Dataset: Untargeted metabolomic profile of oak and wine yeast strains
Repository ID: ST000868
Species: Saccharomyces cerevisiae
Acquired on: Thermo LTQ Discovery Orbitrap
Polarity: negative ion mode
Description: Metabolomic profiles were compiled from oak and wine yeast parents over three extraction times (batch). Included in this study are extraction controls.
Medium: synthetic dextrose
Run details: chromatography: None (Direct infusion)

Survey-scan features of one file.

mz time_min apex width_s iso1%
439.274 0.06 5.1e4 8 -
274.897 0.06 4.0e4 3 -
96.960 0.07 4.9e6 1 -
307.195 0.07 1.1e6 7 15
367.106 0.07 8.1e5 2 -
366.109 0.07 1.8e5 2 -
359.120 0.07 1.5e5 2 -
168.028 0.07 1.3e5 1 -
323.190 0.07 1.0e5 12 -
141.018 0.07 1.0e5 2 -
167.044 0.07 6.5e4 2 -
260.874 0.07 4.9e4 2 -
96.970 0.08 9.4e5 2 -
293.180 0.08 6.9e5 7 17
279.164 0.08 5.0e5 6 19
216.919 0.08 3.1e5 10 -
178.964 0.08 2.8e5 10 -
259.023 0.08 2.3e5 11 -
299.006 0.08 1.8e5 10 -
118.943 0.08 1.5e5 12 -
190.964 0.08 1.1e5 10 -
208.974 0.08 1.1e5 7 -
328.059 0.08 1.0e5 3 -
360.971 0.08 9.5e4 4 -
178.973 0.08 7.6e4 1 -
383.115 0.08 6.6e4 10 -
294.038 0.08 5.4e4 2 -
677.498 0.08 5.4e4 11 -
285.010 0.09 1.4e5 2 -
196.990 0.09 5.6e4 21 -
426.024 0.09 3.7e4 9 -
338.989 0.10 2.7e5 8 -
379.069 0.10 1.9e5 3 -
265.012 0.10 6.5e4 7 -
195.877 0.10 6.1e4 5 -
309.175 0.10 5.1e4 5 -
311.169 0.10 4.8e4 9 -
352.225 0.10 4.4e4 6 -
254.079 0.10 3.2e4 8 -
59.014 0.10 1.1e5 3 -
263.476 0.10 5.1e4 6 -
358.842 0.10 4.6e4 4 -
458.939 0.10 4.2e4 2 -
289.034 0.10 4.2e4 10 -
338.856 0.10 4.1e4 4 -
191.020 0.10 4.1e4 7 -
680.442 0.10 3.7e4 3 -
285.271 0.10 3.5e4 6 -
297.244 0.11 8.5e4 7 -
356.892 0.11 3.4e4 5 -
336.860 0.12 3.0e5 6 -
299.260 0.12 1.5e5 8 26
132.997 0.12 8.7e4 6 -
241.012 0.12 6.2e4 8 -
367.217 0.12 5.7e4 7 -
148.992 0.12 3.8e4 13 -
169.124 0.12 1.9e4 3 -
96.961 0.13 1.7e7 2 -
255.233 0.13 2.7e6 7 13
131.083 0.13 3.8e5 10 -
102.057 0.13 3.1e5 12 -
265.148 0.13 3.0e5 7 12
253.218 0.13 2.6e5 7 17
314.878 0.13 1.5e5 6 -
330.851 0.13 1.4e5 5 -
91.041 0.13 1.2e5 5 -
97.960 0.13 1.0e5 7 -
472.782 0.13 8.5e4 6 -
116.072 0.13 7.9e4 6 -
272.090 0.13 7.8e4 10 -
269.213 0.13 6.9e4 6 -
302.534 0.13 5.3e4 4 -
297.048 0.13 4.9e4 9 -
138.981 0.13 4.4e4 10 -
121.030 0.13 4.2e4 8 -
399.871 0.13 4.0e4 3 -
165.041 0.13 3.4e4 4 -
194.928 0.14 5.0e6 5 -
79.958 0.14 2.7e6 4 -
216.910 0.14 2.7e6 7 -
227.202 0.14 1.6e6 6 12
98.956 0.14 9.0e5 7 -
281.249 0.14 5.7e5 10 19
78.959 0.14 4.2e5 9 -
196.924 0.14 4.0e5 5 -
171.140 0.14 3.8e5 6 12
218.906 0.14 2.5e5 6 -
199.171 0.14 1.8e5 7 -
271.229 0.14 1.7e5 8 22
223.029 0.14 1.6e5 9 -
143.036 0.14 1.6e5 12 -
98.965 0.14 1.4e5 7 -
87.009 0.14 1.1e5 9 -
143.047 0.14 1.0e5 9 -
127.052 0.14 9.0e4 13 -
95.014 0.14 8.1e4 7 -
195.927 0.14 7.4e4 4 -
156.927 0.14 6.5e4 9 -
184.986 0.14 6.4e4 6 -
131.036 0.14 5.9e4 16 -
196.932 0.14 5.8e4 6 -
354.830 0.14 5.0e4 6 -
117.037 0.14 4.3e4 8 -
346.056 0.14 3.7e4 8 -
218.914 0.14 3.6e4 5 -
233.883 0.14 2.9e4 5 -
243.197 0.14 2.8e4 5 -
316.830 0.14 2.5e4 4 -
96.961 0.15 1.9e7 5 -
89.025 0.15 4.7e5 13 -
352.834 0.15 3.6e5 6 -
71.014 0.15 3.2e5 9 -
59.014 0.15 2.2e5 8 -
143.108 0.15 1.3e5 10 -
118.981 0.15 9.4e4 11 -
234.879 0.15 9.0e4 6 -
234.883 0.15 6.7e4 6 -
450.801 0.15 5.1e4 5 -
114.056 0.15 4.8e4 6 -
282.953 0.15 3.7e4 4 -
316.417 0.15 2.5e4 4 -
232.884 0.15 1.9e6 7 -
368.808 0.15 1.8e5 6 -
85.030 0.15 1.3e5 11 -
130.088 0.15 1.0e5 5 -
81.954 0.15 9.3e4 6 -
88.041 0.15 7.2e4 12 -
254.904 0.15 4.7e4 7 -
316.873 0.15 3.5e4 6 -
72.994 0.15 2.8e4 4 -
101.025 0.16 5.0e5 10 -
488.756 0.16 8.1e4 5 -
356.990 0.16 4.9e4 5 -
194.937 0.17 7.0e5 9 -
113.025 0.17 4.5e5 11 6
119.036 0.17 1.8e5 10 -
404.045 0.17 1.7e5 8 -
134.048 0.17 3.7e4 9 -
83.014 0.17 3.5e4 5 -
266.959 0.17 3.2e4 7 -
316.618 0.17 3.2e4 4 -
206.938 0.18 1.1e5 8 -
450.903 0.18 9.4e4 7 -
281.969 0.18 3.0e4 5 -
111.009 0.19 2.8e5 5 -
254.866 0.19 1.9e5 11 -
96.963 0.19 1.6e5 7 -
393.085 0.19 1.2e5 4 -
174.938 0.19 9.9e4 9 -
376.945 0.19 6.4e4 9 -
363.111 0.19 3.9e4 3 -
310.013 0.19 3.8e4 3 -
316.856 0.19 2.1e4 3 -
379.069 0.19 2.5e5 4 -
161.046 0.19 1.6e5 12 -
314.980 0.19 1.4e5 10 -
134.917 0.19 1.4e5 9 -
272.056 0.19 1.3e5 5 -
125.025 0.19 1.0e5 6 -
495.043 0.19 9.3e4 9 -
390.790 0.19 8.2e4 5 -
378.073 0.19 7.1e4 5 -
374.817 0.19 6.6e4 10 -
232.903 0.19 4.9e4 5 -
485.764 0.19 4.7e4 5 -
280.986 0.19 4.3e4 8 -
316.955 0.19 3.8e4 5 -
221.013 0.19 3.5e4 6 -
115.004 0.19 2.4e4 4 -
277.024 0.20 5.7e5 4 5
174.948 0.20 1.0e5 11 -
108.997 0.20 9.9e4 8 -
254.959 0.20 6.8e4 9 -
229.012 0.20 5.7e4 8 -
104.036 0.20 4.6e4 11 -
115.041 0.20 4.6e4 13 -
316.840 0.20 2.4e4 4 -
306.077 0.21 3.5e5 11 -
434.930 0.21 1.2e5 11 -
224.948 0.21 9.1e4 7 -
354.152 0.21 7.5e4 5 -
265.021 0.21 4.0e4 4 -
319.926 0.21 3.9e4 4 -
129.020 0.21 3.6e4 4 -
277.034 0.22 3.5e5 5 -
132.031 0.22 2.5e5 4 -
270.840 0.22 1.3e5 6 -
292.822 0.22 8.4e4 6 -
321.064 0.22 6.9e4 4 -
361.008 0.22 5.6e4 6 -
194.947 0.22 5.4e4 12 -
241.218 0.22 3.9e4 5 -
157.032 0.22 3.8e4 5 -
418.964 0.22 2.5e4 3 -
146.046 0.23 1.1e6 5 -
174.089 0.23 3.3e5 12 -
128.036 0.23 2.4e5 12 -
168.991 0.23 1.4e5 12 -
195.884 0.23 6.7e4 10 -
187.042 0.23 6.6e4 5 -
